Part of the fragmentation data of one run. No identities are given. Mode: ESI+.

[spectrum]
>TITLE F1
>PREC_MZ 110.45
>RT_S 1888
51.022 [4]
57.934 [100]
58.064 [5]
59.929 [34]
62.928 [21]
64.926 [5]
77.037 [8]
91.053 [7]
98.958 [7]

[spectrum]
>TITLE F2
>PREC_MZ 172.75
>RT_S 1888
91.052 [10]
105.068 [14]
115.052 [12]
119.084 [9]
128.060 [61]
129.066 [22]
131.084 [13]
141.069 [13]
142.074 [16]
143.083 [100]
144.088 [12]
145.099 [13]
157.099 [13]
158.107 [8]

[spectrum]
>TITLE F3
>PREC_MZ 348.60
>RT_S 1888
242.107 [11]
243.113 [20]
256.123 [10]
270.139 [100]
271.143 [44]
272.152 [16]

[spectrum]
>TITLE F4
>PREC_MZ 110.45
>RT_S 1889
51.022 [7]
57.934 [100]
58.063 [5]
59.930 [36]
62.928 [24]
64.926 [4]
65.038 [5]
77.037 [11]
79.052 [6]
91.052 [10]
98.960 [9]
105.069 [5]

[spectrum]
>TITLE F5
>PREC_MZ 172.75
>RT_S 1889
91.054 [12]
105.068 [15]
115.052 [13]
119.084 [11]
128.060 [60]
129.068 [26]
131.084 [17]
141.069 [14]
142.076 [15]
143.083 [100]
144.089 [12]
145.099 [15]
157.101 [13]
158.107 [7]

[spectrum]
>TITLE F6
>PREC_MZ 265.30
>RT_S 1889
126.965 [47]
155.084 [41]
169.099 [41]
181.100 [38]
183.112 [37]
183.115 [41]
193.098 [42]
193.102 [38]
197.130 [38]
207.117 [37]
223.144 [100]
223.149 [89]
239.180 [44]
249.161 [97]

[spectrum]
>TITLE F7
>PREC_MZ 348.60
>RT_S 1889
242.105 [11]
243.116 [21]
256.123 [8]
270.139 [100]
271.144 [44]
272.155 [18]

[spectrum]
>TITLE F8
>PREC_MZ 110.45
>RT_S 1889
51.022 [5]
57.934 [100]
58.064 [5]
59.930 [32]
62.928 [20]
64.926 [4]
65.037 [5]
72.936 [4]
77.038 [8]
91.052 [8]
98.960 [8]

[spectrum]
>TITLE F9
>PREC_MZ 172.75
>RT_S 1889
91.052 [11]
105.068 [17]
115.052 [14]
119.084 [9]
128.060 [62]
129.066 [26]
131.084 [16]
141.067 [13]
142.074 [17]
143.083 [100]
144.088 [12]
145.099 [15]
157.099 [17]
158.107 [9]

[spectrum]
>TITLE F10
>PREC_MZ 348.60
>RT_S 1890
242.103 [11]
242.110 [10]
243.113 [20]
256.121 [8]
270.139 [100]
271.146 [44]
272.153 [18]

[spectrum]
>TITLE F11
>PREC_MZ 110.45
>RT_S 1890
57.934 [100]
58.064 [6]
59.930 [33]
62.928 [21]
64.926 [5]
77.037 [8]
91.054 [7]
98.960 [8]

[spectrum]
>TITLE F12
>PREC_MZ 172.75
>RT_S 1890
91.052 [11]
105.068 [16]
115.054 [14]
119.084 [10]
128.060 [59]
129.068 [26]
131.084 [15]
141.067 [14]
142.076 [18]
143.083 [100]
144.089 [13]
145.099 [15]
157.099 [14]
158.107 [10]

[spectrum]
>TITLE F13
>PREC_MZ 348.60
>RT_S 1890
242.105 [10]
242.110 [10]
243.116 [21]
256.121 [10]
270.139 [100]
271.146 [36]
272.146 [11]
272.153 [17]
272.160 [8]

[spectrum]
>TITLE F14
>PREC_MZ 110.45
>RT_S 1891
57.934 [100]
58.064 [6]
59.930 [30]
62.928 [20]
77.037 [7]
91.052 [7]
98.960 [8]

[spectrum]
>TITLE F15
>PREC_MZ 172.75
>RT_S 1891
91.054 [19]
105.068 [20]
115.052 [16]
119.082 [13]
128.060 [73]
129.066 [30]
131.084 [19]
141.067 [16]
141.070 [16]
142.074 [16]
143.083 [100]
144.089 [13]
145.099 [17]
157.099 [15]

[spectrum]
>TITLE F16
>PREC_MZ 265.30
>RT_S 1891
126.967 [55]
155.085 [60]
169.099 [67]
181.098 [46]
183.113 [61]
183.117 [46]
193.096 [56]
193.100 [60]
197.132 [46]
223.146 [90]
225.160 [46]
239.178 [52]
249.159 [100]
249.166 [88]

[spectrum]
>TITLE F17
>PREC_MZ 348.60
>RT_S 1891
242.108 [13]
243.113 [23]
256.123 [9]
270.141 [100]
271.144 [43]
272.148 [16]
272.155 [17]

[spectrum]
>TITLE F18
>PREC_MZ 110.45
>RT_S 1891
57.934 [100]
58.064 [5]
59.930 [29]
62.928 [19]
64.927 [4]
65.037 [4]
77.037 [6]
91.052 [7]
98.960 [7]

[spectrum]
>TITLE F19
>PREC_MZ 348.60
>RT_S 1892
242.108 [13]
243.116 [22]
256.119 [7]
256.124 [9]
270.139 [100]
271.146 [40]
272.148 [13]
272.153 [15]
272.157 [10]

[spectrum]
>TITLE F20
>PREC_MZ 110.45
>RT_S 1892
57.934 [100]
58.063 [6]
59.930 [30]
62.928 [18]
64.926 [5]
77.037 [5]
91.052 [5]
98.961 [7]

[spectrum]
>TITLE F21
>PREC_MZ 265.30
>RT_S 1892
115.962 [60]
155.084 [61]
169.097 [69]
171.115 [72]
181.098 [83]
183.115 [67]
197.132 [61]
207.113 [60]
223.144 [100]
223.149 [75]
249.157 [68]
249.164 [70]
256.294 [58]
256.299 [84]

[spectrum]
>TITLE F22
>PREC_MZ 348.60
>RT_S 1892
241.095 [8]
241.102 [9]
242.108 [18]
243.105 [7]
243.116 [22]
256.117 [9]
256.121 [12]
269.134 [6]
270.137 [100]
270.151 [18]
271.132 [8]
271.144 [49]
272.150 [19]
272.160 [13]

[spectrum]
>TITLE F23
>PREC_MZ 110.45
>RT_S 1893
57.934 [100]
58.063 [5]
59.930 [31]
62.928 [18]
77.037 [4]
91.054 [7]
98.960 [8]

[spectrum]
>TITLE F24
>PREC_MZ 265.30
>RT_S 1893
115.961 [78]
119.082 [63]
119.085 [67]
131.082 [63]
145.099 [74]
169.095 [65]
171.113 [73]
202.868 [64]
223.144 [93]
223.149 [77]
249.159 [87]
249.164 [70]
256.297 [100]
257.223 [63]

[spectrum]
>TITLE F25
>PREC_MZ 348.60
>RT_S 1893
241.097 [28]
241.104 [19]
242.105 [15]
242.112 [12]
243.116 [24]
256.121 [11]
269.125 [12]
269.129 [20]
269.136 [12]
270.137 [100]
271.142 [34]
271.146 [39]
272.150 [14]
272.155 [14]

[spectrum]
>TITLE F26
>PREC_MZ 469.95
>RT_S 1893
325.171 [24]
325.176 [31]
325.189 [8]
352.702 [7]
396.115 [8]
408.110 [6]
447.293 [100]
447.319 [10]
448.282 [7]
448.288 [10]
448.294 [16]
448.303 [23]
449.296 [5]
449.308 [5]

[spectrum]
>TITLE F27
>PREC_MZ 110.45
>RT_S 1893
57.934 [100]
58.063 [6]
59.930 [33]
62.928 [19]
64.926 [5]
65.038 [4]
77.037 [5]
91.052 [7]
98.960 [8]

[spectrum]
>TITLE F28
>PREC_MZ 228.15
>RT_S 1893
79.052 [50]
81.069 [58]
91.052 [59]
105.068 [54]
119.082 [54]
119.085 [58]
143.084 [66]
145.097 [59]
155.082 [71]
157.099 [53]
169.101 [100]
169.104 [54]
183.114 [60]
225.164 [55]

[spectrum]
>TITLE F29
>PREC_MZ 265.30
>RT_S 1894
57.067 [62]
57.071 [62]
105.069 [58]
115.961 [90]
119.084 [61]
131.081 [52]
143.082 [53]
145.099 [66]
155.080 [54]
155.085 [77]
159.113 [54]
193.098 [62]
197.132 [54]
256.299 [100]

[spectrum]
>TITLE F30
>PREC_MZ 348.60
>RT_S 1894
241.097 [60]
241.104 [39]
242.103 [18]
243.114 [22]
254.105 [31]
254.110 [18]
268.122 [22]
269.125 [33]
269.129 [41]
269.136 [22]
270.137 [100]
271.146 [40]
271.151 [20]
272.153 [18]

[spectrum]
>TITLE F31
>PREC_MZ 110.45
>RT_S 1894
57.934 [100]
58.064 [7]
59.930 [32]
62.928 [20]
65.038 [6]
77.038 [5]
91.052 [8]
98.960 [7]

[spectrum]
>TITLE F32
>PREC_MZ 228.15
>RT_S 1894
55.052 [58]
77.036 [64]
91.052 [100]
105.066 [78]
105.069 [76]
119.082 [80]
131.084 [69]
143.084 [79]
145.099 [71]
155.084 [71]
157.099 [59]
169.099 [100]
181.100 [56]
183.114 [56]

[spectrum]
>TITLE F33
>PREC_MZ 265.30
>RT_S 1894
57.068 [57]
105.068 [58]
115.959 [61]
115.962 [96]
119.085 [73]
121.027 [63]
138.991 [75]
138.994 [99]
145.097 [55]
157.097 [56]
173.126 [66]
202.862 [54]
256.294 [71]
256.299 [100]

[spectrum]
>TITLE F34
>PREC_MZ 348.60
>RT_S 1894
241.095 [81]
241.099 [100]
242.105 [31]
242.110 [21]
254.108 [60]
268.117 [18]
268.122 [23]
269.132 [67]
270.130 [48]
270.135 [69]
270.139 [77]
270.144 [63]
271.144 [45]
271.148 [38]

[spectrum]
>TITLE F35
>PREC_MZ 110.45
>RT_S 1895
57.934 [100]
58.064 [7]
59.072 [4]
59.930 [34]
62.928 [21]
64.926 [5]
65.037 [5]
77.037 [4]
83.936 [4]
91.054 [7]
98.960 [6]

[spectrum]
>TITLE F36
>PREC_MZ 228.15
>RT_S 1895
55.052 [60]
91.052 [94]
105.065 [70]
105.069 [96]
119.082 [100]
129.066 [62]
131.084 [62]
133.099 [61]
143.082 [81]
143.085 [75]
155.085 [70]
157.097 [81]
169.095 [66]
169.101 [75]

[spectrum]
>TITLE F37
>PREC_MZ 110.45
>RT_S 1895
57.934 [100]
58.064 [7]
59.930 [32]
62.928 [20]
64.926 [5]
65.038 [5]
91.052 [7]
98.960 [7]

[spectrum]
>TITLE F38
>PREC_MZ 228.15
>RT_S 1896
55.053 [66]
77.037 [58]
79.051 [58]
91.052 [95]
93.069 [62]
105.066 [100]
107.082 [55]
119.084 [71]
129.066 [61]
133.099 [55]
145.099 [58]
155.082 [59]
157.099 [72]
169.100 [72]

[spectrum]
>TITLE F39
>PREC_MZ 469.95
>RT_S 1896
89.059 [50]
149.018 [31]
325.171 [39]
351.724 [34]
366.682 [35]
368.679 [47]
370.680 [36]
396.100 [39]
447.280 [48]
447.292 [87]
447.298 [100]
447.304 [88]
447.310 [53]
448.291 [32]

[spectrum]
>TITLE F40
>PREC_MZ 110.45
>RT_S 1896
57.934 [100]
58.064 [6]
59.930 [29]
62.928 [19]
65.037 [5]
91.052 [5]
98.960 [8]

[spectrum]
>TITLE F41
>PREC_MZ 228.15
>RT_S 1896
67.053 [56]
77.037 [51]
91.051 [82]
93.069 [66]
105.066 [100]
119.084 [82]
121.025 [56]
129.066 [52]
131.084 [54]
142.076 [52]
143.083 [74]
155.082 [62]
157.099 [90]
169.100 [50]

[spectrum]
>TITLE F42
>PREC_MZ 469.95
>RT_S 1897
325.176 [36]
350.711 [35]
351.711 [34]
352.707 [59]
366.679 [33]
368.682 [43]
396.114 [46]
396.120 [30]
408.107 [42]
447.292 [100]
447.307 [71]
448.296 [35]
451.310 [36]
453.298 [34]

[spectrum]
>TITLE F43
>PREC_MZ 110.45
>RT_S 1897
57.934 [100]
58.064 [6]
59.930 [32]
62.928 [17]
64.926 [4]
65.038 [4]
91.052 [5]
98.960 [8]

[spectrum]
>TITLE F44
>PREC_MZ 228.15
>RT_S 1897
91.052 [100]
93.069 [54]
105.068 [82]
115.961 [58]
119.081 [75]
119.084 [68]
129.066 [56]
138.989 [58]
138.994 [60]
143.082 [71]
145.101 [59]
157.099 [77]
169.097 [60]
206.967 [55]

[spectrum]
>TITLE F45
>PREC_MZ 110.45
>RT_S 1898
57.934 [100]
58.063 [6]
59.930 [35]
62.928 [22]
64.926 [4]
72.936 [5]
77.038 [4]
91.052 [6]
98.960 [8]

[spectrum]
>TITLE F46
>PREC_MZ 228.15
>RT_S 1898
55.053 [51]
91.054 [55]
105.066 [65]
105.071 [60]
119.082 [65]
121.026 [66]
122.971 [57]
129.070 [52]
138.992 [100]
143.080 [49]
157.097 [65]
178.971 [51]
178.977 [52]
206.967 [63]

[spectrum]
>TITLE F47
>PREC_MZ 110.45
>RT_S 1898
57.934 [100]
58.064 [6]
59.072 [4]
59.928 [29]
62.928 [19]
64.926 [4]
91.054 [4]
98.961 [7]

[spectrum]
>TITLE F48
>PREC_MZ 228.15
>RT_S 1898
57.068 [55]
77.037 [55]
79.051 [56]
91.054 [60]
105.066 [66]
105.069 [79]
119.084 [71]
121.026 [65]
138.992 [82]
145.097 [62]
155.084 [55]
178.975 [59]
206.967 [100]
206.971 [70]

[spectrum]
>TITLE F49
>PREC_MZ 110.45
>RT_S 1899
57.934 [100]
58.064 [8]
59.072 [4]
59.930 [32]
62.928 [23]
64.926 [5]
83.936 [4]
91.052 [5]
98.960 [7]

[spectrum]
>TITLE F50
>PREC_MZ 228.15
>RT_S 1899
77.037 [63]
79.054 [56]
91.054 [58]
93.067 [57]
105.066 [76]
105.069 [69]
119.085 [58]
121.026 [92]
138.992 [100]
143.082 [57]
145.097 [57]
178.971 [69]
178.975 [69]
206.967 [72]

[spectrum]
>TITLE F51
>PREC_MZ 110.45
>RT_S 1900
57.934 [100]
58.064 [6]
59.930 [32]
62.928 [19]
98.961 [8]

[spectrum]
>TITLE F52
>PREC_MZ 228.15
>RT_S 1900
55.053 [61]
77.036 [76]
91.051 [67]
91.054 [70]
105.068 [100]
119.082 [79]
122.971 [70]
128.062 [66]
131.082 [70]
138.990 [82]
155.082 [68]
157.101 [78]
178.973 [64]
206.967 [80]

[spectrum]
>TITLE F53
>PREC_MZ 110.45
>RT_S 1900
57.934 [100]
58.064 [7]
59.930 [36]
62.929 [19]
64.927 [4]
98.960 [8]

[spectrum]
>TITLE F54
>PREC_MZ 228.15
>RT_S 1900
57.068 [95]
91.052 [98]
93.070 [69]
105.066 [97]
119.082 [100]
128.059 [83]
131.081 [71]
133.098 [71]
138.992 [73]
142.076 [69]
143.084 [80]
145.101 [79]
157.099 [72]
159.115 [74]

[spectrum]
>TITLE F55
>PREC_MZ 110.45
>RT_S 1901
57.934 [100]
58.064 [7]
59.930 [38]
62.928 [22]
64.926 [4]
83.936 [5]
98.960 [8]

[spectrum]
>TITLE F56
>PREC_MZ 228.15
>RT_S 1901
55.053 [82]
57.068 [79]
77.036 [72]
79.052 [78]
91.054 [87]
93.069 [100]
105.068 [99]
115.961 [77]
119.084 [100]
131.084 [84]
143.083 [88]
145.099 [69]
157.099 [76]
190.999 [68]

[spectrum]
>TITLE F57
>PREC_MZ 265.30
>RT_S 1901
115.962 [9]
121.026 [11]
138.992 [22]
157.095 [11]
157.099 [20]
197.130 [9]
206.967 [11]
212.152 [10]
212.156 [12]
225.126 [26]
227.178 [8]
240.150 [29]
255.172 [100]
256.175 [19]

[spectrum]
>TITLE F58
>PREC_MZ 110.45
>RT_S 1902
57.934 [100]
58.064 [7]
59.930 [30]
62.928 [18]
64.926 [4]
98.960 [7]

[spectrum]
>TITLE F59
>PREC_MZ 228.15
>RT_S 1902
57.070 [60]
79.051 [70]
93.067 [63]
105.068 [85]
119.082 [63]
131.082 [60]
141.069 [58]
143.082 [65]
143.085 [57]
145.097 [55]
155.082 [55]
190.999 [80]
207.028 [100]
207.034 [69]

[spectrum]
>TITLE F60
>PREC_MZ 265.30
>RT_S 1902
129.066 [4]
138.992 [5]
157.099 [13]
185.091 [5]
185.095 [5]
197.130 [8]
206.967 [4]
212.154 [14]
225.128 [19]
227.172 [5]
227.176 [6]
240.148 [22]
255.174 [100]
256.175 [15]

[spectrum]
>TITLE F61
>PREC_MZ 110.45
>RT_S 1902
57.934 [100]
58.064 [5]
59.930 [31]
62.928 [17]
98.960 [7]

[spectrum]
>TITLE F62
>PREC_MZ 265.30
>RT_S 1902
157.099 [9]
185.093 [6]
197.130 [7]
212.154 [13]
225.126 [23]
227.176 [5]
227.181 [5]
240.148 [19]
255.172 [100]
256.175 [14]

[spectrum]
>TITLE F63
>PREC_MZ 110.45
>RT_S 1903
57.934 [100]
58.064 [7]
59.930 [33]
62.928 [22]
64.926 [5]
98.960 [7]

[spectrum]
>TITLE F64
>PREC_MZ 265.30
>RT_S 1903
157.099 [11]
185.093 [7]
197.130 [6]
197.134 [6]
212.154 [12]
225.126 [24]
227.176 [5]
240.150 [23]
255.174 [100]
256.175 [15]

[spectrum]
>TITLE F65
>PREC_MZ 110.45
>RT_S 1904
57.934 [100]
58.064 [6]
59.930 [35]
62.928 [19]
98.960 [8]

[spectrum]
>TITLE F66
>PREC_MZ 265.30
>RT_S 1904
157.099 [9]
185.094 [5]
197.130 [6]
212.153 [13]
225.124 [23]
227.176 [5]
240.150 [23]
255.174 [100]
256.175 [16]

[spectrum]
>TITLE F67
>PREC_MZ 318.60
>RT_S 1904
60.079 [16]
143.083 [17]
161.094 [22]
169.097 [15]
206.965 [23]
206.971 [20]
312.355 [100]
312.363 [92]
313.354 [15]
313.361 [21]
313.369 [16]
315.185 [16]
315.190 [24]
315.200 [16]

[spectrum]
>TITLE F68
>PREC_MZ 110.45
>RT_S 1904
57.934 [100]
58.064 [6]
59.930 [30]
62.928 [20]
64.926 [4]
98.960 [9]

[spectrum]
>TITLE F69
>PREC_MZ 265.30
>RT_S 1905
157.099 [9]
185.093 [5]
197.130 [5]
197.134 [5]
212.153 [12]
225.126 [22]
227.178 [5]
240.150 [24]
255.174 [100]
256.177 [16]

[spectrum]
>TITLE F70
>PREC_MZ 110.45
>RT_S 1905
57.934 [100]
58.064 [6]
59.930 [31]
62.928 [17]
64.927 [4]
98.960 [7]

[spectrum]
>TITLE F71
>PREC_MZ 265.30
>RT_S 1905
157.099 [8]
185.093 [5]
197.130 [6]
212.156 [11]
225.124 [18]
225.129 [17]
227.179 [5]
240.150 [22]
255.172 [100]
256.175 [14]

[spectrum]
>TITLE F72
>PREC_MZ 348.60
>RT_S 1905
119.082 [24]
121.099 [25]
326.958 [88]
326.963 [100]
326.971 [44]
327.957 [37]
327.962 [34]
327.967 [40]
328.936 [41]
328.941 [38]
328.956 [46]
328.964 [28]
340.390 [32]
340.395 [31]

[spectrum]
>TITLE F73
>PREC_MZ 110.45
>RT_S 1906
57.934 [100]
58.064 [6]
59.930 [37]
62.928 [23]
64.926 [5]
98.960 [8]

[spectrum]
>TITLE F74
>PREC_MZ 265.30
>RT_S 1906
157.099 [10]
185.095 [6]
197.132 [6]
212.154 [11]
225.126 [24]
227.174 [5]
227.179 [5]
240.148 [22]
255.172 [100]
256.175 [14]

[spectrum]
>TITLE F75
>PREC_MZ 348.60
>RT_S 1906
95.083 [40]
107.083 [35]
145.099 [43]
250.793 [34]
326.961 [96]
326.968 [100]
327.962 [50]
328.941 [74]
328.946 [63]
328.954 [61]
328.959 [42]
329.165 [46]
340.390 [64]
340.398 [34]

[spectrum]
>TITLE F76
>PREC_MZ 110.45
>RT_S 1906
57.934 [100]
58.064 [7]
59.072 [5]
59.930 [34]
62.928 [22]
64.926 [5]
91.052 [4]
98.958 [8]

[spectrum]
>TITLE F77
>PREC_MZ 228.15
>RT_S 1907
67.054 [51]
81.068 [56]
91.052 [66]
105.066 [67]
119.082 [54]
143.083 [60]
145.099 [53]
157.097 [63]
157.101 [60]
190.995 [51]
191.001 [62]
191.005 [50]
207.028 [97]
207.032 [100]

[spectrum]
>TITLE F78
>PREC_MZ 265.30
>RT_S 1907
157.099 [10]
185.094 [6]
197.130 [6]
212.153 [12]
225.126 [23]
227.176 [4]
240.150 [25]
255.174 [100]
256.177 [13]

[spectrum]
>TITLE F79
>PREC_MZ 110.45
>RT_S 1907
57.934 [100]
58.064 [5]
59.930 [35]
62.928 [21]
64.926 [4]
77.037 [5]
98.960 [9]

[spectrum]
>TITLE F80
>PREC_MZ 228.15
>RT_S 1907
55.054 [87]
57.069 [73]
67.054 [74]
79.052 [81]
91.052 [86]
93.069 [76]
105.068 [100]
107.083 [100]
119.084 [83]
131.084 [77]
145.099 [78]
157.099 [82]
190.999 [77]
207.032 [86]

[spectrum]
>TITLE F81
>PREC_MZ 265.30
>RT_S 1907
157.099 [12]
185.094 [7]
197.130 [9]
212.151 [11]
225.126 [26]
226.128 [4]
227.172 [4]
227.178 [5]
240.152 [24]
255.174 [100]
256.173 [14]
256.177 [16]

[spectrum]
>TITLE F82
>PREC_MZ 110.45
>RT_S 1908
57.934 [100]
58.063 [6]
59.930 [33]
62.928 [20]
98.960 [6]

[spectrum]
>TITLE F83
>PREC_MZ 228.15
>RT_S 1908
57.068 [74]
67.054 [75]
79.051 [64]
81.070 [74]
91.051 [78]
93.069 [80]
105.068 [100]
105.071 [80]
107.083 [60]
119.084 [92]
129.066 [63]
131.084 [67]
143.082 [65]
145.099 [81]

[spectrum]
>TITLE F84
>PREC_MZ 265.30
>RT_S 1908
157.099 [12]
185.095 [6]
197.130 [7]
212.156 [12]
225.124 [23]
226.128 [4]
227.174 [5]
227.179 [5]
240.148 [25]
241.152 [6]
255.172 [100]
256.175 [14]

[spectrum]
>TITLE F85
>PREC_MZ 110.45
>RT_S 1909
57.934 [100]
58.063 [6]
59.930 [34]
62.928 [20]
64.926 [5]
91.054 [4]
98.960 [8]

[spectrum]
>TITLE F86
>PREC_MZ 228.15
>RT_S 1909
55.054 [81]
57.069 [75]
77.037 [73]
93.069 [81]
105.068 [99]
107.083 [69]
119.082 [100]
119.085 [82]
131.084 [71]
143.084 [73]
145.097 [70]
145.101 [74]
155.084 [73]
157.099 [79]

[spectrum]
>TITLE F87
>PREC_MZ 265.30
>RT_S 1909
115.962 [6]
129.068 [5]
157.101 [14]
185.093 [7]
185.097 [7]
197.132 [8]
212.154 [12]
213.159 [5]
225.126 [24]
227.176 [6]
240.148 [20]
240.152 [19]
255.174 [100]
256.177 [15]

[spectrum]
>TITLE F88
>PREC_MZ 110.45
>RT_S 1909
57.934 [100]
58.064 [5]
59.930 [35]
62.928 [22]
64.927 [4]
83.936 [4]
98.960 [8]

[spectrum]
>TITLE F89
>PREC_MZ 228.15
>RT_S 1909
55.052 [56]
57.068 [56]
77.037 [63]
79.052 [60]
91.052 [57]
93.069 [53]
95.084 [58]
105.068 [100]
105.071 [65]
107.082 [54]
115.964 [55]
119.082 [72]
133.101 [57]
145.099 [68]

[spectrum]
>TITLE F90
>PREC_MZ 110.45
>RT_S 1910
57.934 [100]
58.064 [6]
59.072 [4]
59.930 [36]
62.928 [18]
98.960 [8]

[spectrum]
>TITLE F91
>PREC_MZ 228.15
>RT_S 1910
55.053 [75]
57.069 [65]
67.053 [63]
77.037 [68]
79.052 [79]
81.069 [83]
93.067 [74]
105.068 [100]
105.072 [66]
115.961 [69]
119.081 [65]
119.084 [87]
143.082 [75]
159.117 [65]

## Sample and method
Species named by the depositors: Water
Study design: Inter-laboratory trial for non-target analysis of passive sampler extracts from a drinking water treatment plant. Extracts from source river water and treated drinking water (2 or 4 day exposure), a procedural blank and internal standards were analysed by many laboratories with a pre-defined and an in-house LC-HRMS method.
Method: in-house method, reversed-phase LC-HRMS
Material: river water passive sampler extract
Keywords: Network
